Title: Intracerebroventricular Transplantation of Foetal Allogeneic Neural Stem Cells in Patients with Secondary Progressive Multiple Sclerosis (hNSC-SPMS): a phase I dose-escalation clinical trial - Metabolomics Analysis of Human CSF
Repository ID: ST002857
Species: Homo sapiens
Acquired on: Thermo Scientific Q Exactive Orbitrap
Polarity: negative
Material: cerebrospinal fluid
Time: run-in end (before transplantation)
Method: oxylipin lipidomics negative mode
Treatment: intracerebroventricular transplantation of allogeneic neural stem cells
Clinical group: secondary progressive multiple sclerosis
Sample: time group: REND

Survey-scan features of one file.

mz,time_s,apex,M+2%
204.8249,48,5.0e4,-
422.6797,48,4.5e4,-
412.7291,48,4.5e4,-
178.8331,48,4.1e4,-
362.7239,48,4.0e4,-
117.9274,48,2.1e5,-
166.8352,48,1.9e5,-
173.8419,48,1.4e5,-
351.8614,48,1.2e5,-
175.8388,48,1.2e5,-
467.7496,48,7.4e4,-
338.7150,48,5.4e4,-
226.8160,48,5.4e4,-
469.7467,48,4.2e4,-
524.7769,48,3.8e4,-
250.9474,48,3.6e4,-
171.8306,48,3.4e4,-
270.9137,48,3.3e4,-
317.8816,48,2.0e5,-
353.8585,48,1.2e5,-
395.8252,48,7.4e4,-
527.7051,48,6.8e4,-
468.8152,48,6.7e4,-
296.8118,48,5.6e4,-
290.0883,48,3.8e4,-
110.8976,48,3.3e4,-
197.5155,49,1.6e5,-
195.5261,49,1.3e5,-
154.9177,49,1.1e5,-
270.9604,49,1.1e5,-
525.7083,49,9.1e4,-
523.7114,49,9.0e4,-
147.9372,49,9.0e4,-
328.9192,49,8.0e4,-
340.7364,49,7.4e4,-
199.5080,49,7.1e4,-
274.1046,49,6.8e4,-
237.9150,49,6.7e4,-
221.9022,49,6.4e4,-
350.9011,49,6.0e4,-
277.9124,49,6.0e4,-
169.8333,49,6.0e4,-
410.8566,49,5.9e4,-
234.8688,49,5.5e4,-
337.8670,49,5.2e4,-
168.8489,49,4.6e4,-
397.8223,49,4.5e4,-
420.6826,49,4.5e4,-
407.7941,49,4.3e4,-
328.8042,49,3.3e4,-
166.9687,49,3.1e4,-
178.8969,49,2.9e4,-
281.9051,49,2.6e5,-
235.9180,49,1.9e5,-
195.5225,49,1.1e5,-
141.8670,49,1.0e5,-
140.0108,49,8.7e4,-
315.8587,49,8.0e4,-
408.8595,49,7.2e4,-
148.8904,49,5.9e4,-
330.9160,49,5.6e4,-
182.9064,49,5.6e4,-
466.8182,49,5.5e4,-
317.8559,49,4.7e4,-
455.7811,49,4.5e4,-
386.8777,49,4.3e4,-
259.8762,49,4.0e4,-
470.8122,49,3.6e4,-
388.8746,49,3.5e4,-
339.8636,49,3.3e4,-
373.8434,49,2.8e4,-
253.8606,49,1.0e5,-
218.8524,49,7.5e4,-
165.8429,49,7.3e4,-
216.8552,49,7.1e4,-
257.8790,49,6.9e4,-
292.8276,49,6.3e4,-
350.7863,49,5.1e4,-
352.7835,49,4.9e4,-
339.7134,49,4.1e4,-
219.8628,49,3.6e4,-
228.9647,49,3.5e4,-
191.8601,49,3.4e4,-
293.8768,49,3.1e4,-
214.8836,49,2.5e4,-
410.7432,49,2.5e4,-
163.8459,50,2.5e5,-
161.8489,50,2.4e5,-
209.8334,50,2.1e5,-
181.8382,50,1.7e5,-
171.0057,50,1.5e5,-
123.8767,50,9.6e4,-
185.8937,50,6.7e4,-
220.8138,50,6.3e4,-
143.8640,50,6.2e4,-
218.8167,50,5.7e4,-
280.9113,50,5.0e4,-
272.9575,50,4.3e4,-
203.8438,50,4.0e4,-
212.8863,50,3.8e4,-
